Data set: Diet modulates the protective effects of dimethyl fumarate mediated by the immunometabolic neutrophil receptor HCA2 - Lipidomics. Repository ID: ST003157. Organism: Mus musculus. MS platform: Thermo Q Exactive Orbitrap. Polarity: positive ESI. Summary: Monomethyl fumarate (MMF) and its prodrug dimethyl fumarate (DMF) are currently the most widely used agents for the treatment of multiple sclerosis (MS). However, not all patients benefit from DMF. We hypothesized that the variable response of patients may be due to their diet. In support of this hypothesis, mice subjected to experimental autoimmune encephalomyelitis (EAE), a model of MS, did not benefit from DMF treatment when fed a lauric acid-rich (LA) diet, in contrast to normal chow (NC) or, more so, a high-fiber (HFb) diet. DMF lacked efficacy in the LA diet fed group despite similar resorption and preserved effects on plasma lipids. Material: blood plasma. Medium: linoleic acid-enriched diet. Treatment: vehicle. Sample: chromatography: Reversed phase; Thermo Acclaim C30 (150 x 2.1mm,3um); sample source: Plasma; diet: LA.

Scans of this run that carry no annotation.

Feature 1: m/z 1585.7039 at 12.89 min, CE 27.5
184.0741; 100 / 146.9822; 18 / 627.5320; 17 / 751.5295; 17 / 810.6003; 11 / 605.5514; 7 / 185.0771; 7 / 1451.0485; 5 / 1173.2775; 5 / 124.9996; 4 / 867.3768; 4 / 601.5215; 4 / 545.9769; 4 / 817.6288; 4

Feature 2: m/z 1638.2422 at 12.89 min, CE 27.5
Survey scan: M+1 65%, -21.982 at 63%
184.0740; 100 / 929.9443; 10 / 837.9803; 9 / 529.8079; 7 / 146.9812; 6 / 197.2952; 5 / 191.4178; 5 / 143.8443; 5 / 117.1199; 4

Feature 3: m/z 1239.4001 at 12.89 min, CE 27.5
91.9501; 100 / 146.9822; 49 / 627.5327; 35 / 751.5190; 28 / 86.0968; 26 / 810.5997; 24 / 605.5568; 24 / 628.5391; 16 / 497.5707; 14 / 138.1551; 14 / 971.3004; 13 / 221.9049; 12 / 253.9227; 12 / 146.9106; 12

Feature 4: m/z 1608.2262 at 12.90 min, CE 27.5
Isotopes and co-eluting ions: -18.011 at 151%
184.0743; 100 / 627.5370; 31 / 561.5687; 30 / 146.9821; 28 / 802.4265; 26 / 514.1002; 26 / 764.2478; 26 / 1040.6139; 25 / 482.8801; 23 / 400.6476; 23 / 280.3965; 21 / 300.7610; 19 / 160.0204; 18 / 200.1088; 17

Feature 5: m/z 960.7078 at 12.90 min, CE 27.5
601.5215; 100 / 91.9528; 21 / 219.1761; 20 / 736.0106; 7 / 91.9477; 7 / 497.0821; 7 / 133.9444; 7 / 81.0705; 7 / 362.7361; 7 / 219.2778; 6 / 281.1893; 6 / 127.9525; 6

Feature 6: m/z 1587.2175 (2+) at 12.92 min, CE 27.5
810.6009; 100 / 627.5349; 74 / 751.5282; 69 / 811.6050; 48 / 788.6183; 46 / 628.5389; 30 / 752.5317; 27 / 605.5522; 25 / 789.6216; 22 / 504.3473; 17 / 606.5559; 10 / 506.3634; 8 / 1577.2297; 7 / 1576.2341; 7

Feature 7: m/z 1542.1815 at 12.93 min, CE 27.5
184.0740; 100 / 788.6143; 3 / 125.0007; 3

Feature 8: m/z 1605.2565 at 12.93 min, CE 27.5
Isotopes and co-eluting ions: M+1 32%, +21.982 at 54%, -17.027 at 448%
184.0740; 100 / 185.0777; 17 / 504.3484; 4 / 198.0896; 3 / 124.9999; 3 / 186.0788; 2 / 506.3618; 2 / 505.3517; 2

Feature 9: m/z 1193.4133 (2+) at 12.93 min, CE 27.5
184.0739; 100 / 810.6016; 27 / 627.5349; 24 / 751.5249; 19 / 811.6021; 11 / 788.6180; 11 / 605.5558; 8 / 628.5399; 7 / 752.5236; 6 / 789.6248; 4 / 648.6382; 3 / 185.0769; 3 / 811.4668; 3 / 504.3497; 3

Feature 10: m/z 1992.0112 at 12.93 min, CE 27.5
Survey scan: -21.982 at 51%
627.5343; 100 / 810.6005; 79 / 751.5270; 67 / 146.9822; 47 / 605.5524; 33 / 198.0894; 15 / 811.6033; 12 / 184.0745; 12 / 628.5394; 9 / 752.5282; 8 / 504.3487; 6 / 506.3623; 5 / 467.2575; 4 / 606.5543; 3

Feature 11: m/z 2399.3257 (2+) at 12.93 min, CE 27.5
810.6013; 100 / 751.5273; 52 / 627.5338; 49 / 811.6041; 41 / 752.5302; 17 / 605.5511; 13 / 628.5389; 13 / 774.5781; 11 / 1598.2169; 10 / 812.6061; 8 / 1599.2394; 8 / 833.6559; 7 / 650.5941; 7 / 834.6179; 6

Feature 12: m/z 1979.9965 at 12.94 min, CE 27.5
627.5334; 100 / 184.0741; 93 / 810.6002; 89 / 146.9824; 68 / 751.5303; 55 / 628.5433; 37 / 605.5575; 36 / 811.6033; 29 / 198.0893; 20 / 725.5154; 18 / 752.5414; 17 / 784.5842; 14 / 1433.6217; 13 / 1006.4926; 13

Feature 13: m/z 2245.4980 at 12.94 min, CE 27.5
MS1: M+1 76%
184.0739; 100 / 2014.5343; 9 / 532.9742; 5 / 619.5234; 5 / 528.7218; 5 / 373.5036; 5 / 441.8233; 4 / 230.8187; 4

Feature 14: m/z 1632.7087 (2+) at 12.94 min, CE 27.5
810.6016; 100 / 627.5350; 62 / 751.5257; 45 / 811.6072; 26 / 752.5320; 20 / 605.5511; 12 / 628.5370; 12 / 1598.1808; 11 / 1042.4619; 9 / 739.9600; 8 / 798.7779; 7 / 602.2706; 7 / 277.3427; 7 / 419.2445; 7

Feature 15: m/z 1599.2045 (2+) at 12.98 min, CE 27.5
810.6011; 100 / 627.5345; 78 / 751.5273; 64 / 811.6034; 62 / 628.5377; 38 / 752.5306; 38 / 605.5525; 21 / 606.5561; 11 / 788.6148; 7 / 1599.2201; 5 / 467.2553; 3 / 812.6080; 3 / 802.6322; 3 / 753.5303; 2

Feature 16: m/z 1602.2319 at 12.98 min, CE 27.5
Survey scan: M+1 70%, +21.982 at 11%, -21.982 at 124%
184.0740; 100 / 185.0774; 5 / 146.9823; 4 / 125.0002; 3 / 788.6212; 2 / 628.5374; 2 / 198.0897; 2

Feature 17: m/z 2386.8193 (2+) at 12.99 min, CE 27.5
810.6010; 100 / 751.5272; 50 / 627.5342; 45 / 811.6037; 25 / 605.5525; 12 / 752.5311; 11 / 628.5370; 11 / 1598.2170; 10 / 1599.2130; 6 / 802.6348; 5 / 606.5566; 3 / 812.6067; 2

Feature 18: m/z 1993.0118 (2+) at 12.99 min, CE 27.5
810.6011; 100 / 627.5343; 56 / 751.5273; 54 / 811.6038; 32 / 752.5311; 17 / 605.5521; 16 / 628.5376; 15 / 1598.2123; 8 / 1599.2130; 6 / 606.5549; 4 / 802.6335; 4 / 812.6088; 4 / 467.2552; 2

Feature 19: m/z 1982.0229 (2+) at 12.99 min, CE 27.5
810.6008; 100 / 751.5269; 50 / 788.6187; 46 / 627.5345; 43 / 811.6028; 34 / 752.5311; 17 / 628.5364; 14 / 789.6201; 12 / 605.5521; 12 / 1599.2222; 8 / 1598.2153; 8 / 1576.2251; 6 / 802.6301; 6 / 1577.2273; 5

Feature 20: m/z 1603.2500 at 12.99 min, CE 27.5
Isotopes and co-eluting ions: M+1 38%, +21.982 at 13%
184.0739; 100 / 185.0774; 8 / 125.0002; 3 / 198.0898; 3

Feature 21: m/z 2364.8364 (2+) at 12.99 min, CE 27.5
788.6193; 100 / 789.6224; 27 / 1576.2333; 26 / 1577.2327; 17 / 810.5927; 4 / 802.6378; 4 / 4396.5288; 4 / 2263.0635; 3 / 627.5381; 3 / 3791.1111; 3 / 1430.2820; 3 / 1815.0004; 3 / 631.7402; 2 / 367.9622; 2

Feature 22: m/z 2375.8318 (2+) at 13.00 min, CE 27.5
810.6016; 100 / 751.5277; 48 / 627.5346; 38 / 788.6201; 33 / 811.6055; 32 / 1598.2035; 16 / 628.5415; 14 / 752.5334; 12 / 1599.2301; 10 / 605.5549; 9 / 802.6373; 8 / 789.6212; 8 / 1576.2332; 7 / 606.5624; 5

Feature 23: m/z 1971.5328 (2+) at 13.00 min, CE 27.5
788.6188; 100 / 789.6232; 45 / 1577.2350; 21 / 1576.2333; 19 / 1578.2367; 9 / 790.6167; 8 / 802.6392; 5 / 1201.0627; 2 / 1680.1523; 2

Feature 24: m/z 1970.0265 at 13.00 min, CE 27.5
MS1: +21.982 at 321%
184.0739; 100 / 788.6166; 11 / 198.0898; 3

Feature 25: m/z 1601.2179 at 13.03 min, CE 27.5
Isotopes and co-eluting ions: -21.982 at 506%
184.0740; 100 / 146.9822; 18 / 628.5377; 13 / 627.5344; 9 / 185.0775; 8 / 629.5399; 8 / 811.6039; 7 / 752.5315; 7 / 812.6072; 6 / 810.6003; 6 / 751.5280; 5 / 753.5317; 5 / 606.5554; 5 / 125.0002; 3

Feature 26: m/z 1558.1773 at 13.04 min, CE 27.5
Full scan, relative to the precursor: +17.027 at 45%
184.0740; 100 / 185.0769; 6 / 788.6201; 4 / 124.9999; 4 / 789.6289; 2 / 1495.3397; 2

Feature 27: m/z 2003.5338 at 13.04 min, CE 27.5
627.5337; 100 / 810.6002; 83 / 751.5233; 71 / 650.5891; 58 / 146.9823; 44 / 774.5814; 31 / 184.0736; 30 / 605.5569; 27 / 811.6038; 16 / 833.6518; 16 / 628.5306; 15 / 198.0894; 15 / 504.3443; 12 / 752.5331; 12

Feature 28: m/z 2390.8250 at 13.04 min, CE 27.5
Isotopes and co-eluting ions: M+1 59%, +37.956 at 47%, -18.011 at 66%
184.0739; 100 / 627.5353; 69 / 628.5385; 61 / 810.5991; 61 / 811.6025; 54 / 751.5296; 49 / 752.5310; 43 / 812.6046; 31 / 605.5529; 28 / 753.5338; 28 / 629.5364; 25 / 606.5604; 18 / 198.0900; 16 / 813.6100; 13

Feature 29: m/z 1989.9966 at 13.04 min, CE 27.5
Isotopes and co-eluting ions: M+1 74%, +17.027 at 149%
184.0739; 100 / 810.5997; 67 / 627.5391; 46 / 504.3491; 46 / 751.5278; 37 / 605.5518; 37 / 506.3632; 36 / 146.9815; 32 / 198.0898; 28 / 650.5845; 26 / 628.5411; 24 / 1252.2181; 23 / 935.3160; 20 / 477.3251; 19

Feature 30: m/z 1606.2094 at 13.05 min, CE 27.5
184.0739; 100 / 627.5367; 63 / 146.9823; 36 / 810.5982; 31 / 751.5222; 24 / 605.5570; 24 / 650.5881; 19 / 932.4188; 19 / 1334.0900; 15 / 185.0772; 14 / 489.5603; 13 / 292.2156; 11 / 198.0892; 11 / 181.8616; 11

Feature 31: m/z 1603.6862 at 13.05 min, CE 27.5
184.0739; 100 / 185.0776; 8 / 124.9999; 3 / 198.0897; 2

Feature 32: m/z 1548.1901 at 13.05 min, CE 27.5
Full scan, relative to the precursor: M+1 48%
184.0740; 100 / 653.9812; 4 / 462.3845; 4 / 439.6868; 4 / 440.4853; 4 / 300.0497; 3 / 231.6192; 3 / 211.0476; 3 / 295.7529; 3 / 124.9999; 3 / 193.7418; 3 / 187.2958; 3 / 149.0610; 3 / 116.0785; 2

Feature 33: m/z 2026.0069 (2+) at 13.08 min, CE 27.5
810.6013; 100 / 627.5340; 52 / 751.5267; 50 / 811.6036; 31 / 752.5320; 14 / 605.5525; 14 / 628.5376; 13 / 1598.2179; 9 / 1599.2190; 8 / 812.6070; 5 / 606.5598; 4 / 802.6335; 4 / 627.4276; 2

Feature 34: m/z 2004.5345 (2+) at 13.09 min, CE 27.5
810.6009; 100 / 627.5342; 57 / 751.5269; 55 / 811.6040; 33 / 774.5795; 28 / 650.5875; 25 / 833.6550; 21 / 628.5384; 15 / 752.5286; 14 / 605.5498; 13 / 834.6505; 9 / 775.5790; 8 / 1598.2076; 7 / 1599.2111; 5

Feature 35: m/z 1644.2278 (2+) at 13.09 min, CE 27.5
810.6016; 100 / 627.5359; 55 / 751.5291; 43 / 650.5842; 41 / 774.5753; 34 / 833.6594; 30 / 811.6061; 22 / 752.5378; 15 / 628.5427; 11 / 605.5497; 11 / 775.5894; 9 / 1598.1877; 8 / 2111.7002; 8 / 354.6825; 6

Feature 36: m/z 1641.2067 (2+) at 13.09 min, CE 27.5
810.6016; 100 / 627.5305; 59 / 811.6102; 51 / 751.5270; 48 / 605.5560; 21 / 628.5352; 20 / 752.5298; 15 / 507.2295; 14 / 650.5895; 12 / 2157.5979; 12 / 674.5037; 10 / 690.2149; 9 / 606.5674; 9 / 365.8011; 8

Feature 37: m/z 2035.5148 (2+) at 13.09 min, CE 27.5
810.6026; 100 / 627.5355; 60 / 751.5288; 53 / 811.6037; 40 / 605.5547; 18 / 752.5302; 16 / 628.5385; 14 / 1599.2090; 11 / 1598.1848; 10 / 650.5905; 10 / 4042.0947; 9 / 812.6131; 8 / 753.5380; 8 / 774.5827; 8

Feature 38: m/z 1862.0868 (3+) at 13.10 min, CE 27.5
810.6019; 100 / 627.5311; 53 / 811.6040; 44 / 751.5283; 40 / 1598.1953; 15 / 628.5378; 12 / 752.5361; 11 / 2972.6980; 10 / 3603.9590; 9 / 4025.5696; 9 / 1599.2111; 9 / 2385.8174; 9 / 812.6235; 8 / 1324.0676; 7

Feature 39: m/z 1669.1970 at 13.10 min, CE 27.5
146.9825; 100 / 627.5344; 84 / 628.5394; 67 / 810.6019; 66 / 811.6048; 59 / 752.5328; 55 / 812.6079; 42 / 605.5483; 42 / 629.5445; 42 / 751.5340; 38 / 606.5554; 35 / 753.5331; 27 / 450.7828; 21 / 538.8396; 19

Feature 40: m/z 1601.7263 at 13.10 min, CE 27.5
184.0740; 100 / 146.9823; 19 / 628.5377; 12 / 627.5347; 9 / 629.5399; 8 / 752.5311; 8 / 185.0775; 7 / 812.6066; 7 / 753.5291; 7 / 811.6043; 7 / 606.5557; 5 / 810.6017; 5 / 751.5269; 5 / 605.5463; 4

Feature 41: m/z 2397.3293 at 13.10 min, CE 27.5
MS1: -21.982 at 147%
627.5368; 100 / 810.6050; 89 / 751.5302; 69 / 650.5919; 61 / 184.0734; 57 / 811.6124; 55 / 628.5386; 39 / 1324.0820; 38 / 1793.1418; 37 / 1059.3362; 35 / 1258.8438; 35 / 295.3059; 25 / 266.4702; 22 / 204.5517; 19

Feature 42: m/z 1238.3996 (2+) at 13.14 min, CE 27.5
810.6012; 100 / 627.5341; 67 / 751.5275; 58 / 811.6041; 29 / 628.5366; 22 / 605.5523; 22 / 752.5325; 18 / 606.5579; 5 / 198.0891; 4 / 1598.2115; 4 / 467.2563; 2

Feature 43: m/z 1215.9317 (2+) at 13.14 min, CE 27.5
650.5880; 100 / 810.5994; 94 / 627.5348; 86 / 774.5816; 73 / 751.5277; 68 / 651.6018; 38 / 833.6550; 35 / 775.5880; 30 / 752.5320; 26 / 811.6005; 26 / 605.5515; 24 / 628.5333; 24 / 834.6522; 15 / 650.6936; 7

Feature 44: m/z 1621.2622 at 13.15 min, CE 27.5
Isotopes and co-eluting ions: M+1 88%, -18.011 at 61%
650.5876; 100 / 774.5761; 62 / 627.5346; 32 / 146.9824; 30 / 833.6481; 25 / 810.5988; 20 / 751.5280; 17 / 605.5529; 10 / 650.6914; 6 / 1008.2181; 4 / 1451.8311; 4 / 739.7636; 4 / 184.0749; 3 / 371.6581; 3

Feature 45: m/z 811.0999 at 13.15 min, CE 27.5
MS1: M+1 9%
146.9823; 100 / 184.0740; 39 / 86.0967; 35 / 627.5346; 35 / 605.5525; 18 / 751.5276; 8 / 628.5374; 6 / 91.9503; 4 / 81.0702; 3 / 95.0859; 3 / 467.2543; 3 / 83.0859; 2 / 109.1015; 2 / 71.0858; 2

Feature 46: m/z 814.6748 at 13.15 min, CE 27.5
184.0741; 100 / 86.0967; 4 / 185.0777; 2

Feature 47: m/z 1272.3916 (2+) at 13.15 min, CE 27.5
810.6025; 100 / 627.5349; 74 / 751.5270; 62 / 811.6056; 37 / 605.5542; 22 / 628.5369; 21 / 752.5295; 20 / 606.5577; 6 / 467.2502; 4 / 1027.6217; 3 / 198.0898; 3 / 496.1689; 3 / 375.0108; 3 / 241.4821; 3

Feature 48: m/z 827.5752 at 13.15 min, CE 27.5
184.0740; 100 / 185.0775; 12 / 162.9562; 10 / 86.0967; 9 / 91.9534; 4

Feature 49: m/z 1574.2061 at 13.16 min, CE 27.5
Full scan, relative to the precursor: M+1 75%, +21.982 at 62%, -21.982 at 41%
184.0741; 100 / 1147.7568; 7 / 1380.4442; 7 / 460.5551; 6 / 667.7736; 6 / 146.9814; 5 / 468.2766; 5 / 576.4103; 5 / 495.3073; 5 / 470.7146; 5 / 213.0205; 4 / 124.9998; 4 / 172.2700; 4 / 136.4316; 3

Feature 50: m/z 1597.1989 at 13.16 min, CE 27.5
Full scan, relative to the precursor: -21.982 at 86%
627.5314; 100 / 146.9822; 93 / 810.6039; 72 / 751.5342; 42 / 184.0746; 40 / 605.5546; 28 / 752.5423; 22 / 811.6052; 22 / 504.3495; 21 / 1033.7380; 20 / 809.5945; 20 / 428.1408; 17 / 248.2805; 15 / 250.8701; 15

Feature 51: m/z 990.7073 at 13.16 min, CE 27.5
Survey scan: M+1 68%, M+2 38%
197.0818; 100 / 91.9508; 54 / 365.7483; 7 / 348.3002; 7 / 174.1780; 6

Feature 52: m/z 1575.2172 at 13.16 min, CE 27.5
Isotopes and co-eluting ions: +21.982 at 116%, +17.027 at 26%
184.0740; 100 / 368.9231; 3 / 146.9820; 3 / 124.9995; 3 / 254.8374; 2 / 254.1181; 2 / 240.8248; 2

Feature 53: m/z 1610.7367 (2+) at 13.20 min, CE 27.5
810.6025; 100 / 627.5316; 84 / 751.5272; 78 / 774.5714; 44 / 650.5914; 40 / 811.6046; 26 / 605.5504; 21 / 628.5385; 20 / 833.6494; 19 / 2770.5181; 16 / 752.5322; 14 / 1508.1899; 14 / 1177.8196; 12 / 654.7162; 11

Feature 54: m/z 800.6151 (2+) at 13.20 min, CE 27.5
184.0741; 100 / 125.0000; 2

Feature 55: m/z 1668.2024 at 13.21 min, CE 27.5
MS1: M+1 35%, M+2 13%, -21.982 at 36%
146.9823; 100 / 627.5373; 85 / 810.5974; 74 / 811.6041; 71 / 628.5393; 71 / 751.5287; 56 / 752.5325; 53 / 812.6118; 26 / 605.5539; 23 / 629.5464; 20 / 753.5378; 17 / 606.5557; 17 / 1644.2655; 10 / 428.1004; 10

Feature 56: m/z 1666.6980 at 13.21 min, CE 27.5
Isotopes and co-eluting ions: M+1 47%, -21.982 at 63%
627.5342; 100 / 810.6028; 72 / 751.5287; 68 / 146.9823; 50 / 605.5516; 32 / 811.6122; 9 / 198.0905; 7 / 467.2584; 6 / 441.9753; 5 / 929.2969; 5 / 628.5390; 5 / 290.8036; 4 / 288.1458; 4 / 337.1849; 3

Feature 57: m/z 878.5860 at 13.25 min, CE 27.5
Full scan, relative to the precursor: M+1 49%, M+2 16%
146.9822; 100 / 627.5348; 65 / 751.5281; 35 / 86.0967; 33 / 810.6014; 30 / 605.5518; 26 / 91.9515; 7 / 467.2534; 4 / 265.2533; 2

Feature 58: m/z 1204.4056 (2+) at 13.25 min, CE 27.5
627.5335; 100 / 810.6020; 90 / 751.5266; 61 / 811.6049; 30 / 628.5370; 25 / 605.5527; 25 / 752.5281; 23 / 606.5560; 7 / 467.2540; 5 / 777.2432; 4 / 831.3370; 4 / 1214.6865; 3 / 278.8468; 3 / 198.0888; 3

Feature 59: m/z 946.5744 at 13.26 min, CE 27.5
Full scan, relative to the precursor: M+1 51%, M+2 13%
146.9823; 100 / 627.5341; 72 / 751.5267; 51 / 810.5974; 36 / 86.0967; 31 / 605.5511; 31 / 91.9502; 21 / 572.2966; 7 / 361.1692; 6 / 177.1675; 5 / 82.0489; 5

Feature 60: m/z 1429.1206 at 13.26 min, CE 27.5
146.9822; 100 / 627.5327; 68 / 628.5356; 45 / 751.5253; 34 / 810.5934; 27 / 783.2299; 22 / 392.6993; 21 / 249.2018; 18 / 338.7755; 16

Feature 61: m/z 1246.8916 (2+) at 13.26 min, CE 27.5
810.6041; 100 / 627.5369; 73 / 751.5323; 67 / 1733.8743; 37 / 545.4413; 36 / 2386.0959; 35 / 811.6047; 33 / 901.8876; 29 / 215.6063; 25 / 245.3835; 19

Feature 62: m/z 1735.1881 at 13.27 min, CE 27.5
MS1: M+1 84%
627.5375; 100 / 146.9817; 83 / 751.5359; 72 / 653.5500; 56 / 810.6059; 56 / 628.5455; 52 / 605.5576; 30 / 394.5930; 29 / 598.9025; 29 / 388.2934; 28 / 176.8739; 28 / 173.7922; 26 / 158.3316; 22 / 145.2185; 21

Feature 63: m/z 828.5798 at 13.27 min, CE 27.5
184.0741; 100 / 91.9498; 24 / 185.0777; 22 / 186.0783; 9 / 86.0967; 8 / 162.9567; 7 / 507.0354; 4 / 645.4800; 4 / 507.1065; 3 / 200.2462; 3 / 223.9671; 3 / 91.9559; 3 / 217.0976; 3 / 514.2823; 3

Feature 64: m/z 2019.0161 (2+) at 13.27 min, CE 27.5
810.5965; 100 / 811.6169; 60 / 751.5298; 57 / 836.6243; 44 / 2842.9280; 42 / 627.5331; 40 / 653.5494; 34 / 3624.1458; 33 / 628.5328; 32 / 1054.5660; 31 / 426.0109; 26

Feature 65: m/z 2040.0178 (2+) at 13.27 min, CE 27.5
810.5967; 100 / 811.6035; 55 / 751.5294; 50 / 627.5377; 42 / 752.5233; 35 / 1183.9849; 28 / 1347.4152; 27 / 512.9365; 22 / 395.5119; 21 / 427.2178; 21

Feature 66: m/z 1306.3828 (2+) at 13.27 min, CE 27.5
810.6037; 100 / 751.5302; 42 / 346.4843; 26 / 605.5613; 23 / 634.8218; 22 / 389.1752; 21 / 391.4532; 19 / 248.5791; 17 / 179.7037; 16 / 202.2408; 16 / 192.4665; 15

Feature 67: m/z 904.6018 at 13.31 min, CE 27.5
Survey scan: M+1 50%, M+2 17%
146.9823; 100 / 653.5499; 92 / 777.5418; 37 / 86.0967; 36 / 836.6178; 36 / 631.5679; 30 / 91.9545; 6 / 91.9481; 6 / 95.0857; 4 / 653.6619; 3 / 164.9933; 3 / 493.2697; 3 / 71.0732; 3 / 291.2674; 2

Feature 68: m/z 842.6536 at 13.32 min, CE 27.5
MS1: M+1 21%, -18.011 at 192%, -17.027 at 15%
184.0740; 100 / 185.0773; 28 / 186.0782; 11 / 91.9495; 7 / 86.0970; 5 / 774.5437; 3 / 466.3397; 2 / 446.6943; 2 / 750.7866; 2 / 104.1075; 2 / 825.7421; 2

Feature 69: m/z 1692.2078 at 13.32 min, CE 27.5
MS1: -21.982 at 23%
627.5353; 100 / 810.6031; 96 / 146.9818; 91 / 751.5323; 77 / 653.5541; 65 / 836.6168; 48 / 455.1314; 35 / 948.2000; 35 / 557.7089; 30 / 241.3451; 28 / 191.7456; 23 / 186.5340; 22 / 194.9066; 20 / 149.3040; 17

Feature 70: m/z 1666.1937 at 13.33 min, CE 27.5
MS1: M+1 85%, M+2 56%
146.9813; 100 / 751.5298; 97 / 810.5974; 83 / 627.5364; 73 / 576.0162; 36 / 354.5370; 34 / 465.8664; 32 / 247.5271; 31 / 215.9869; 27 / 254.8987; 24 / 170.8971; 22 / 161.4356; 21 / 127.3057; 19 / 121.9114; 19

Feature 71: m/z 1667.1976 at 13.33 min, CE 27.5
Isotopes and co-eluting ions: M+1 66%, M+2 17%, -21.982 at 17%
810.6019; 100 / 146.9819; 75 / 627.5405; 72 / 811.6104; 51 / 751.5322; 47 / 1624.9092; 37 / 633.5347; 31 / 644.1765; 29 / 422.6698; 28 / 295.5488; 25 / 257.6158; 22 / 166.1624; 20 / 192.5460; 19 / 138.6717; 19

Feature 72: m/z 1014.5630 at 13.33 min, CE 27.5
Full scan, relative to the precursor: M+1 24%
146.9827; 100 / 810.5974; 80 / 751.5234; 73 / 627.5358; 54 / 91.9541; 49 / 91.9482; 36 / 86.0967; 35 / 605.5487; 33 / 952.5432; 22 / 194.2103; 20

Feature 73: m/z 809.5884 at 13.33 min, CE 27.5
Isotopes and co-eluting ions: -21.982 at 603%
146.9823; 100 / 184.0740; 77 / 626.5906; 72 / 86.0967; 41 / 91.9507; 22 / 750.5550; 19 / 185.0776; 15 / 625.5737; 14 / 604.5358; 11 / 624.5673; 9 / 650.2448; 6 / 319.3328; 6 / 424.4932; 6 / 130.1094; 6

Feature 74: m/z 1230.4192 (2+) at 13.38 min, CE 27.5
777.5462; 100 / 653.5538; 74 / 627.5333; 73 / 836.6227; 67 / 810.6038; 59 / 751.5248; 47 / 654.5582; 37 / 811.6019; 35 / 1333.7660; 28 / 642.5297; 28 / 641.5115; 27 / 631.5677; 26 / 331.4678; 25 / 719.1044; 23

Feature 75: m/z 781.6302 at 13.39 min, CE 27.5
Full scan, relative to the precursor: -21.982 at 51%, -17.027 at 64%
184.0740; 100 / 185.0775; 11 / 86.0967; 8 / 91.9538; 8 / 146.9822; 6 / 598.5610; 4 / 781.6257; 3 / 281.9994; 3 / 400.1711; 3 / 184.9142; 2 / 122.8660; 2

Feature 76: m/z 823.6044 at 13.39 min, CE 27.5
184.0740; 100 / 185.0775; 12 / 86.0967; 5

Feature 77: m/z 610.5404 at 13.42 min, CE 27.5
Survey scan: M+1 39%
610.5422; 100 / 91.9522; 5 / 346.3352; 2 / 368.3145; 2 / 299.2612; 1 / 236.9387; 1 / 280.8311; 1 / 156.9976; 1

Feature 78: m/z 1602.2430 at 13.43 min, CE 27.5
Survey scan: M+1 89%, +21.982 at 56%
184.0740; 100 / 1295.6523; 4 / 814.6288; 4 / 1473.9442; 4 / 870.4216; 3 / 1313.9285; 3 / 454.5580; 3 / 146.9824; 3 / 125.0000; 2 / 227.4463; 2 / 219.9591; 2 / 352.8890; 2

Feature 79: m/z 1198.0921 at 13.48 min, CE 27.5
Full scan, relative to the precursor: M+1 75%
610.5421; 100 / 91.9536; 3 / 609.5342; 3 / 611.5400; 2 / 91.9487; 2

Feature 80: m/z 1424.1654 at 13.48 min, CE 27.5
653.5500; 100 / 146.9822; 81 / 777.5435; 49 / 836.6105; 33 / 631.5690; 30 / 1011.2198; 7 / 654.5552; 7

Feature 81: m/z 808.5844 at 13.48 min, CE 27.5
146.9822; 100 / 625.5870; 93 / 184.0740; 84 / 86.0967; 63 / 749.5551; 26 / 603.5349; 15 / 91.9512; 13 / 624.5679; 13 / 264.2685; 6 / 585.5792; 5 / 95.0858; 4 / 87.0999; 4 / 188.0103; 3 / 256.9814; 3

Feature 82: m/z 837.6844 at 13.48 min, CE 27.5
146.9823; 100 / 184.0740; 62 / 654.5528; 46 / 86.0967; 31 / 632.5714; 19 / 778.5432; 10 / 147.9859; 5 / 653.5474; 4 / 81.0702; 4 / 91.9507; 3 / 109.1016; 3 / 95.0859; 3 / 87.1002; 2 / 494.2733; 2

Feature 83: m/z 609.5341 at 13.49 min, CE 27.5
609.5369; 100 / 91.9538; 16 / 91.9480; 11 / 559.9375; 6 / 408.4185; 6 / 140.0594; 6 / 557.3615; 6 / 175.9107; 5 / 194.1107; 5 / 80.9951; 5 / 146.0263; 4

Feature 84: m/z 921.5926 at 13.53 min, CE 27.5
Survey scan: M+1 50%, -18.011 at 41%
653.5497; 100 / 146.9820; 94 / 91.9535; 87 / 777.5445; 50 / 836.6069; 39 / 86.0968; 30 / 371.7601; 25 / 631.5721; 23 / 297.7433; 23 / 442.4293; 21 / 146.0298; 20 / 75.9762; 19

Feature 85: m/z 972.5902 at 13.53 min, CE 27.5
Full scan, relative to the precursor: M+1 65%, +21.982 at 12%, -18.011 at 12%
146.9821; 100 / 653.5525; 79 / 91.9511; 48 / 777.5432; 39 / 86.0969; 28 / 836.6193; 21 / 95.0853; 14 / 613.5202; 14 / 550.2463; 14 / 379.8955; 14 / 631.5714; 13 / 269.8234; 13 / 125.8767; 13 / 294.0034; 13

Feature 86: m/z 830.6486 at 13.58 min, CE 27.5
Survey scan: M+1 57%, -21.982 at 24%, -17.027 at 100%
830.6509; 100 / 184.0736; 5 / 91.9484; 2 / 91.9543; 2 / 650.5784; 1 / 647.5020; 1 / 594.2029; 1 / 415.5092; 1 / 77.0079; 1 / 107.1469; 1 / 349.1449; 1 / 127.8300; 1 / 132.9373; 1 / 83.0783; 1

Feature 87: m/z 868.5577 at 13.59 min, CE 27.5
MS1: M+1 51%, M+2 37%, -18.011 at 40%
146.9821; 100 / 184.0743; 67 / 627.5305; 61 / 86.0968; 56 / 91.9541; 54 / 751.5237; 45 / 501.3179; 28 / 583.6845; 24 / 111.9819; 24 / 603.9800; 24 / 478.6876; 23 / 241.9037; 22 / 115.0052; 20

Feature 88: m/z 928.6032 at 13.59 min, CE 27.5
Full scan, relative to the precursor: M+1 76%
677.5488; 100 / 91.9489; 84 / 146.9827; 52 / 91.9550; 41 / 801.5347; 33 / 86.0970; 28 / 501.0241; 27 / 482.7766; 24 / 642.4150; 21 / 97.9790; 19

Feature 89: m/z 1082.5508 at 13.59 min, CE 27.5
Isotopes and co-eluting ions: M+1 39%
146.9822; 100 / 810.5940; 76 / 91.9496; 66 / 627.5284; 51 / 751.5223; 41 / 86.0966; 33 / 605.5496; 32 / 91.9548; 28 / 78.0440; 28 / 790.7893; 27 / 799.9156; 27 / 485.5367; 26 / 754.5889; 25 / 348.7567; 23

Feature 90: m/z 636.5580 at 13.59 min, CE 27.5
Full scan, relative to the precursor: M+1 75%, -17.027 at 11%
91.9535; 100 / 139.9284; 82 / 65.9913; 72 / 76.0412; 66

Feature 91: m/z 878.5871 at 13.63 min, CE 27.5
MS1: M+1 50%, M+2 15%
146.9824; 100 / 627.5342; 74 / 810.6000; 37 / 86.0967; 36 / 751.5286; 36 / 605.5527; 29 / 91.9518; 12 / 467.2557; 4 / 703.6546; 3 / 184.0740; 3 / 575.2813; 3 / 342.0345; 2 / 246.9380; 2 / 99.0116; 2
